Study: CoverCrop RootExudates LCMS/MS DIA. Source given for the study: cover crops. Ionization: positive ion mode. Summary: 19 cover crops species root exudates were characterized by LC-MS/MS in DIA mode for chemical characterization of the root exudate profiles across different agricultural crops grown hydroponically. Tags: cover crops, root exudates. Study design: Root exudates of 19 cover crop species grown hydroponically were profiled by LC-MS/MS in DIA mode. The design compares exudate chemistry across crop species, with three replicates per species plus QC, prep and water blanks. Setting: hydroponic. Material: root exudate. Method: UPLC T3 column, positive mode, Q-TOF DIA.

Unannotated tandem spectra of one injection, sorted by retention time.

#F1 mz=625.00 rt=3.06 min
77.039 / 250
79.054 / 138
83.086 / 99
84.045 / 491
85.029 / 96
100.112 / 345
106.065 / 302
124.076 / 112
130.052 / 945
146.061 / 115
157.076 / 150
158.061 / 171
175.085 / 99
183.150 / 87
184.073 / 94
201.065 / 97
212.128 / 369
229.154 / 254
305.157 / 999
306.161 / 126
310.129 / 248
319.137 / 150

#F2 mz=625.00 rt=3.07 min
77.039 / 215
79.054 / 113
83.086 / 84
84.045 / 452
85.030 / 91
100.112 / 328
106.065 / 273
124.076 / 102
130.052 / 853
146.061 / 94
157.076 / 138
158.060 / 158
175.085 / 96
183.149 / 83
184.073 / 84
201.066 / 91
212.128 / 320
229.154 / 227
305.157 / 999
306.161 / 120
310.129 / 351
319.137 / 129

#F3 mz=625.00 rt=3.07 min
77.039 / 195
79.054 / 106
83.086 / 84
84.045 / 439
100.112 / 325
106.065 / 244
124.076 / 92
130.052 / 869
157.076 / 120
158.061 / 140
175.086 / 77
183.150 / 84
201.065 / 95
212.129 / 328
221.082 / 76
229.154 / 216
305.157 / 999
306.161 / 126
310.129 / 517
311.132 / 84
319.137 / 109
472.183 / 99

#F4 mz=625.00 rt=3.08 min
77.039 / 188
79.055 / 107
83.086 / 88
84.045 / 454
85.030 / 87
100.112 / 333
106.065 / 248
124.076 / 90
130.052 / 890
157.076 / 104
158.061 / 107
183.150 / 96
201.065 / 76
212.128 / 351
221.081 / 83
229.155 / 247
305.158 / 999
306.162 / 126
310.129 / 544
311.131 / 89
319.137 / 99
472.182 / 105

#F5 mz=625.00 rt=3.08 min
77.039 / 194
79.055 / 117
83.086 / 96
84.045 / 544
85.029 / 99
100.112 / 395
102.055 / 74
106.065 / 266
124.077 / 102
130.051 / 986
157.076 / 81
158.061 / 92
183.149 / 107
201.065 / 79
212.128 / 406
229.155 / 280
305.158 / 999
306.161 / 121
310.129 / 444
311.132 / 64
319.137 / 102
472.182 / 88

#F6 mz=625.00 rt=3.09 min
77.039 / 211
79.055 / 127
83.086 / 109
84.045 / 543
85.030 / 110
100.113 / 407
102.055 / 78
106.066 / 294
124.076 / 106
130.051 / 999
157.076 / 66
158.061 / 73
183.150 / 111
184.073 / 66
201.065 / 71
212.129 / 423
213.130 / 66
229.155 / 293
305.158 / 927
306.161 / 121
310.129 / 253
319.137 / 100

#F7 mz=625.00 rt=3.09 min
77.039 / 242
79.054 / 142
83.086 / 105
84.045 / 543
85.030 / 100
100.112 / 398
102.055 / 75
106.065 / 344
124.076 / 133
130.051 / 989
131.054 / 64
157.076 / 66
158.061 / 71
183.150 / 110
201.066 / 72
212.128 / 431
213.130 / 63
229.155 / 299
305.157 / 999
306.162 / 137
310.128 / 125
319.137 / 121

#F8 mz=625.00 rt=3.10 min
77.039 / 233
79.055 / 139
83.086 / 72
84.045 / 402
85.030 / 76
100.112 / 297
102.055 / 53
106.065 / 330
124.076 / 118
130.051 / 768
156.078 / 54
157.077 / 64
158.061 / 68
183.150 / 76
184.073 / 69
201.066 / 71
212.128 / 313
229.155 / 221
305.157 / 999
306.162 / 130
310.130 / 56
319.136 / 115

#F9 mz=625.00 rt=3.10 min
77.039 / 173
79.054 / 107
83.086 / 47
84.045 / 250
85.030 / 49
100.112 / 183
106.065 / 252
124.076 / 94
127.041 / 50
130.053 / 490
146.060 / 48
156.078 / 48
157.076 / 68
158.061 / 75
172.073 / 50
184.073 / 64
201.064 / 63
212.128 / 180
229.155 / 136
305.157 / 999
306.161 / 139
319.137 / 119

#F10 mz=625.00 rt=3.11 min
77.039 / 120
79.055 / 64
84.045 / 137
100.113 / 106
106.066 / 152
124.076 / 54
127.041 / 43
130.055 / 329
146.061 / 47
156.078 / 47
157.076 / 65
158.061 / 73
172.072 / 44
184.073 / 64
201.065 / 45
212.128 / 96
229.154 / 75
305.157 / 999
306.161 / 127
319.137 / 112
384.213 / 62
393.247 / 49

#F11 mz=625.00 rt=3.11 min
77.039 / 63
84.045 / 66
100.112 / 59
106.066 / 72
130.058 / 210
146.061 / 46
156.079 / 49
157.077 / 63
158.061 / 71
175.084 / 46
184.073 / 75
212.128 / 46
229.154 / 41
261.132 / 41
305.157 / 999
306.161 / 124
319.137 / 120
325.119 / 43
338.206 / 40
384.213 / 67
393.247 / 53
455.115 / 41

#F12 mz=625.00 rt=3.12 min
77.039 / 39
91.055 / 39
100.113 / 39
106.066 / 38
130.060 / 149
146.060 / 49
156.078 / 45
157.077 / 48
158.061 / 54
172.073 / 40
175.084 / 39
184.074 / 83
255.066 / 43
261.132 / 52
305.158 / 999
306.161 / 131
319.137 / 163
325.119 / 44
338.207 / 38
384.213 / 61
393.247 / 58
455.117 / 44

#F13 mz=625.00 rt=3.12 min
91.055 / 40
100.113 / 36
110.070 / 33
120.081 / 39
127.042 / 38
130.062 / 84
146.060 / 48
156.078 / 40
172.072 / 37
184.074 / 77
211.052 / 36
255.067 / 49
261.132 / 79
305.158 / 999
306.162 / 130
319.137 / 256
320.141 / 32
325.119 / 34
384.213 / 47
393.248 / 61
451.216 / 38
455.117 / 39

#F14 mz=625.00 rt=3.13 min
91.054 / 34
104.107 / 29
115.054 / 30
120.081 / 36
127.041 / 36
130.063 / 54
146.060 / 49
156.078 / 39
172.073 / 33
184.074 / 67
211.052 / 30
255.067 / 55
261.131 / 82
305.157 / 999
305.334 / 31
306.161 / 133
319.136 / 281
320.140 / 37
321.131 / 30
393.247 / 63
451.214 / 30
455.116 / 38

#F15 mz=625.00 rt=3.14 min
91.055 / 27
100.112 / 23
104.107 / 24
120.081 / 28
127.041 / 26
130.064 / 35
146.061 / 41
156.079 / 35
172.072 / 27
184.073 / 52
255.066 / 44
261.131 / 56
271.063 / 25
305.158 / 999
305.334 / 34
306.161 / 131
319.137 / 177
320.139 / 22
321.131 / 30
393.247 / 65
451.215 / 26
455.116 / 27

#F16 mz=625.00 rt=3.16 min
86.097 / 40
91.054 / 67
104.107 / 42
115.054 / 45
120.081 / 58
127.042 / 63
130.065 / 65
146.060 / 131
149.024 / 36
150.078 / 103
156.079 / 62
172.073 / 50
174.054 / 40
184.074 / 77
215.072 / 54
255.066 / 40
305.158 / 999
306.162 / 126
393.248 / 218
394.254 / 53
451.215 / 48
455.115 / 69

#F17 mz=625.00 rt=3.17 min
91.055 / 171
104.107 / 108
110.069 / 107
115.054 / 133
120.081 / 158
127.041 / 189
130.062 / 179
146.061 / 389
150.078 / 218
156.079 / 180
172.072 / 132
174.055 / 126
184.074 / 196
215.071 / 148
305.158 / 999
306.162 / 136
360.265 / 125
378.275 / 106
393.248 / 826
394.254 / 190
451.217 / 123
455.118 / 229

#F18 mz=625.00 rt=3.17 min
91.055 / 188
115.054 / 131
120.081 / 165
127.041 / 207
130.063 / 199
146.061 / 463
149.024 / 129
150.078 / 142
156.079 / 204
167.061 / 134
172.073 / 150
174.055 / 147
184.074 / 201
215.072 / 172
305.158 / 346
360.265 / 186
378.275 / 160
393.248 / 999
394.253 / 215
396.120 / 133
451.215 / 129
455.116 / 264

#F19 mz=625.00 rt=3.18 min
91.055 / 252
115.054 / 186
120.081 / 227
127.041 / 317
130.066 / 218
146.061 / 646
149.024 / 161
156.080 / 291
167.062 / 290
172.073 / 191
174.055 / 206
184.074 / 266
215.071 / 235
262.145 / 180
305.158 / 151
360.265 / 233
378.275 / 176
393.248 / 999
394.255 / 243
396.121 / 158
451.216 / 165
455.116 / 389

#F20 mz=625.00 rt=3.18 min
91.054 / 396
104.107 / 214
115.055 / 276
120.081 / 338
127.040 / 502
129.069 / 211
130.065 / 392
140.050 / 227
146.060 / 999
149.024 / 277
156.080 / 488
167.061 / 636
169.075 / 250
172.072 / 290
174.054 / 336
184.074 / 410
215.072 / 374
255.067 / 243
262.144 / 219
393.248 / 933
394.258 / 274
455.116 / 722

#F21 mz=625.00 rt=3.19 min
91.055 / 353
104.108 / 206
115.054 / 241
120.081 / 274
127.041 / 581
130.064 / 353
140.050 / 252
146.060 / 999
149.024 / 252
156.080 / 435
167.062 / 733
168.067 / 189
169.075 / 243
172.072 / 235
174.055 / 341
184.074 / 391
215.071 / 346
255.066 / 218
259.077 / 186
313.120 / 184
393.247 / 399
455.116 / 723

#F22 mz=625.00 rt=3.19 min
91.055 / 319
104.107 / 154
115.055 / 182
120.081 / 199
127.041 / 496
128.058 / 150
129.068 / 149
130.064 / 286
140.050 / 223
146.061 / 999
149.024 / 170
156.080 / 348
167.061 / 716
169.076 / 195
172.073 / 171
174.055 / 321
184.074 / 319
215.072 / 275
255.067 / 165
313.119 / 219
393.247 / 160
455.116 / 598

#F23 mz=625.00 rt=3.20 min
91.054 / 250
104.107 / 127
115.054 / 142
120.081 / 149
127.041 / 368
130.065 / 203
140.050 / 199
146.060 / 999
149.024 / 153
156.080 / 244
167.061 / 598
168.066 / 112
169.075 / 174
172.073 / 129
174.054 / 328
184.074 / 250
215.070 / 220
255.066 / 131
271.062 / 112
313.119 / 216
455.116 / 511
473.106 / 116

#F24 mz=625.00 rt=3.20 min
91.054 / 226
104.107 / 109
115.054 / 133
120.082 / 125
127.041 / 343
128.037 / 148
128.052 / 112
130.064 / 195
140.050 / 185
146.060 / 999
149.024 / 159
156.080 / 183
167.061 / 515
169.075 / 153
174.054 / 330
184.074 / 197
215.071 / 236
255.067 / 110
271.062 / 110
313.119 / 160
455.117 / 477
473.106 / 131

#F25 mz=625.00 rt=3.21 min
91.054 / 253
104.107 / 135
115.055 / 162
120.081 / 132
127.041 / 538
128.037 / 260
130.064 / 189
140.050 / 228
146.060 / 999
149.024 / 273
156.079 / 216
167.061 / 634
169.074 / 218
174.054 / 339
184.074 / 227
215.071 / 401
255.066 / 160
271.062 / 202
311.056 / 127
455.117 / 794
456.120 / 144
473.106 / 240

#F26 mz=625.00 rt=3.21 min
91.054 / 170
115.054 / 130
127.040 / 643
128.037 / 289
130.066 / 115
140.050 / 160
146.060 / 528
149.024 / 280
156.079 / 151
167.061 / 448
169.075 / 203
174.054 / 172
184.074 / 157
215.071 / 390
243.067 / 105
255.066 / 176
271.062 / 177
311.057 / 131
329.085 / 143
455.116 / 999
456.120 / 187
473.106 / 259

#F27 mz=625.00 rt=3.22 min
91.055 / 129
115.054 / 100
127.040 / 625
128.036 / 267
130.065 / 84
140.050 / 132
146.059 / 269
149.024 / 231
156.079 / 111
167.061 / 372
168.066 / 81
169.074 / 181
184.074 / 113
215.071 / 304
243.066 / 90
255.066 / 170
271.061 / 143
311.057 / 107
329.085 / 143
455.116 / 999
456.120 / 183
473.106 / 208

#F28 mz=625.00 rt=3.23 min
91.055 / 135
115.054 / 122
127.040 / 596
128.036 / 351
130.065 / 92
140.050 / 190
146.059 / 195
149.023 / 222
156.079 / 123
167.061 / 529
168.065 / 98
169.076 / 247
184.073 / 134
215.071 / 307
255.066 / 203
259.079 / 92
271.061 / 149
311.057 / 100
329.085 / 125
455.116 / 999
456.120 / 182
473.105 / 200

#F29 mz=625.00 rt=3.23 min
91.054 / 201
115.054 / 180
127.040 / 538
128.036 / 571
130.064 / 145
140.050 / 344
146.059 / 245
149.024 / 211
156.080 / 162
167.061 / 999
168.065 / 178
169.077 / 383
184.074 / 200
215.071 / 310
255.066 / 253
259.080 / 154
271.061 / 137
355.130 / 140
455.116 / 903
456.120 / 163
473.105 / 200
505.226 / 143

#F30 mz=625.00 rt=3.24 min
91.054 / 175
115.054 / 170
120.081 / 103
127.041 / 242
128.035 / 591
130.065 / 142
140.050 / 355
146.059 / 177
149.023 / 110
156.080 / 150
167.061 / 999
168.066 / 183
169.077 / 384
184.073 / 174
185.071 / 121
215.071 / 167
228.125 / 97
255.066 / 163
355.129 / 134
455.116 / 384
473.107 / 95
505.226 / 95
